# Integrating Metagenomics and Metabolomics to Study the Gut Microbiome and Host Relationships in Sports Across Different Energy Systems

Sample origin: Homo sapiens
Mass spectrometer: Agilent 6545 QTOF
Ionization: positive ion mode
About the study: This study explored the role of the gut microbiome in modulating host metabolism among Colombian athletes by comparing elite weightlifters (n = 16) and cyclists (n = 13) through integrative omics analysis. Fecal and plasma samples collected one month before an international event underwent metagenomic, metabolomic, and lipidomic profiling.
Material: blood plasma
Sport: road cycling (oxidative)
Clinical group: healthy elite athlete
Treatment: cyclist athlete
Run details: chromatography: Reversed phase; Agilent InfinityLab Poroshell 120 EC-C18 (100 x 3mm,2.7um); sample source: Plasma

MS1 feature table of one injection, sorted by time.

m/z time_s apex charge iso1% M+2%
67.998 436 1.3e3 - - -
283.242 437 6.9e3 1 30 -
338.233 437 2.6e3 - - -
77.941 437 2.1e3 - - -
147.117 437 1.4e3 - - -
106.942 438 2.0e3 - - -
107.086 438 1.4e3 - - -
301.252 438 1.3e3 - - -
105.034 442 1.6e3 - - -
140.069 442 1.4e3 - - -
99.958 442 1.3e3 - - -
414.299 443 1.4e3 - - -
93.984 444 1.7e3 - - -
777.692 445 4.0e3 - - -
601.265 447 1.8e3 1 39 -
255.211 448 5.3e3 - - -
273.222 448 2.5e3 - - -
255.160 449 2.8e3 - - -
357.280 449 1.3e3 - - -
246.153 450 5.1e3 1 20 -
414.301 450 4.1e3 1 28 -
715.947 450 1.6e3 - - -
919.924 451 5.8e3 - - -
919.782 451 4.6e3 - - -
805.061 451 4.5e3 - - -
804.811 451 3.5e3 2 79 -
1073.244 451 2.9e3 - - -
804.687 451 2.5e3 2 149 -
947.650 451 2.2e3 2 70 -
830.450 451 1.7e3 - - -
947.938 452 9.8e3 1 22 -
829.448 452 8.5e3 2 154 -
947.796 452 7.1e3 1 45 -
830.200 452 6.4e3 - - -
948.656 452 5.4e3 - - -
919.638 452 4.7e3 1 19 -
663.962 452 4.6e3 - - -
804.936 452 4.2e3 2 61 -
830.325 452 3.9e3 - - -
664.261 452 3.4e3 - - -
512.268 452 3.4e3 1 29 -
1072.909 452 3.2e3 - - -
664.064 452 3.2e3 - - -
715.612 452 2.6e3 - - -
920.210 452 2.5e3 - - -
919.495 452 2.2e3 - - -
1072.742 452 2.0e3 3 149 -
948.426 452 1.7e3 - - -
805.564 452 1.7e3 - - -
346.010 452 1.7e3 - - -
948.512 453 7.5e3 - - -
257.227 453 4.4e3 - - -
663.862 453 3.9e3 - - -
920.068 453 3.4e3 - - -
829.750 453 2.2e3 - - -
737.289 453 2.1e3 2 54 -
920.352 453 1.5e3 - - -
664.364 453 1.5e3 - - -
161.132 453 1.3e3 - - -
737.511 454 7.6e3 3 119 -
737.957 454 6.8e3 - - -
737.399 454 5.3e3 3 211 -
664.164 454 3.2e3 - - -
715.501 454 2.5e3 3 69 -
715.389 454 1.4e3 3 154 -
87.924 454 1.3e3 - - -
299.139 455 9.5e3 1 32 -
584.262 455 8.4e3 - - -
285.124 455 6.7e3 - - -
583.255 455 3.9e3 - - -
638.181 455 3.6e3 - - -
607.253 455 3.5e3 1 52 -
639.189 455 3.0e3 - - -
738.179 455 2.9e3 - - -
637.175 455 2.6e3 - - -
829.322 455 2.1e3 - - -
107.049 456 3.4e3 - - -
106.992 456 2.0e3 - - -
663.761 457 1.8e3 - - -
209.117 459 3.2e3 - - -
251.128 459 1.5e3 - - -
585.375 460 1.4e3 - - -
432.312 461 7.0e3 1 47 -
450.322 461 5.6e3 - - -
414.301 461 3.7e3 - - -
643.380 461 2.9e3 - - -
626.353 462 3.3e3 1 44 -
266.248 462 1.9e3 - - -
805.312 463 1.6e3 - - -
177.128 468 4.2e3 - - -
149.024 468 3.7e3 - - -
360.275 469 7.8e3 - - -
340.249 469 2.4e3 - - -
144.102 471 2.0e3 - - -
85.029 471 1.3e3 - - -
198.186 472 5.0e3 - - -
275.201 472 4.3e3 1 24 -
233.190 472 3.8e3 - - -
249.221 472 2.0e3 - - -
361.278 473 2.1e3 - - -
75.974 473 1.4e3 - - -
102.055 473 1.3e3 - - -
919.777 474 1.8e3 - - -
207.175 476 2.0e3 - - -
243.006 476 1.3e3 - - -
160.061 477 1.5e3 - - -
281.052 478 4.5e3 - - -
118.097 478 1.3e3 - - -
107.049 479 6.1e3 - - -
334.123 479 3.4e3 1 28 -
147.081 479 2.0e3 - - -
261.081 479 1.6e3 - - -
384.275 480 6.2e3 1 31 -
318.078 480 3.2e3 - - -
295.063 480 2.6e3 - - -
102.092 481 7.4e3 - - -
205.123 481 2.0e3 - - -
223.133 482 7.1e3 - - -
109.101 482 3.0e3 - - -
211.169 482 2.0e3 - - -
165.164 482 1.4e3 - - -
107.086 483 2.0e3 - - -
193.159 483 1.8e3 - - -
175.148 484 1.5e3 - - -
250.178 485 5.2e3 1 17 -
95.085 485 2.0e3 - - -
340.249 486 9.1e3 1 26 -
228.196 487 1.8e3 - - -
259.171 487 1.7e3 - - -
665.244 487 1.3e3 - - -
583.256 488 1.4e3 - - -
195.102 490 1.8e3 - - -
279.094 491 7.0e3 1 16 -
225.043 491 4.4e3 - - -
223.064 491 3.3e3 - - -
207.033 491 1.8e3 - - -
209.012 491 1.6e3 - - -
262.217 492 1.8e3 - - -
122.054 492 1.4e3 - - -
117.935 493 1.9e3 - - -
340.249 494 6.3e3 - - -
513.339 494 6.1e3 1 27 -
77.039 494 3.9e3 - - -
104.107 494 1.6e3 - - -
330.265 495 3.9e3 1 25 -
599.250 495 2.0e3 - - -
616.253 495 1.8e3 - - -
959.521 496 3.9e3 1 45 -
89.940 496 2.2e3 - - -
225.197 497 3.5e3 - - -
289.217 499 5.1e3 - - -
430.316 499 4.3e3 - - -
601.266 499 1.7e3 1 50 -
299.141 499 1.6e3 - - -
448.307 500 6.9e3 1 25 -
251.182 500 1.4e3 - - -
718.280 501 1.7e3 - - -
616.254 502 3.0e3 1 55 -
72.946 502 2.0e3 - - -
600.255 502 1.4e3 - - -
1026.396 502 1.4e3 - - -
1026.762 503 1.3e3 - - -
222.113 504 1.3e3 - - -
943.525 505 2.1e3 1 57 -
386.290 506 4.6e3 1 24 -
249.222 506 3.9e3 1 27 -
387.327 506 2.3e3 - - -
273.109 507 3.1e3 - - -
305.046 507 3.1e3 - - -
205.123 507 1.5e3 - - -
67.998 507 1.5e3 - - -
233.118 508 2.8e3 - - -
321.092 508 1.5e3 - - -
285.290 509 1.7e3 - - -
366.265 510 7.7e3 1 18 -
387.253 510 1.6e3 - - -
981.504 511 6.3e3 3 121 -
988.060 511 1.9e3 - - -
884.055 511 1.5e3 - - -
981.616 512 6.4e3 3 89 -
981.393 512 3.8e3 3 191 -
365.278 512 3.7e3 - - -
883.756 512 3.5e3 - - -
1079.430 512 2.6e3 - - -
1079.304 512 2.1e3 2 73 -
959.606 512 2.0e3 - - -
981.275 512 1.7e3 2 100 -
959.826 512 1.7e3 - - -
987.838 512 1.6e3 3 91 -
283.191 512 1.6e3 - - -
357.279 513 3.9e3 - - -
1063.546 513 2.4e3 - - -
1079.681 513 2.2e3 - - -
883.455 513 2.0e3 - - -
128.951 513 1.5e3 - - -
1063.423 513 1.5e3 - - -
959.384 513 1.4e3 3 135 -
883.353 513 1.3e3 - - -
203.044 514 3.6e3 - - -
883.556 514 2.9e3 - - -
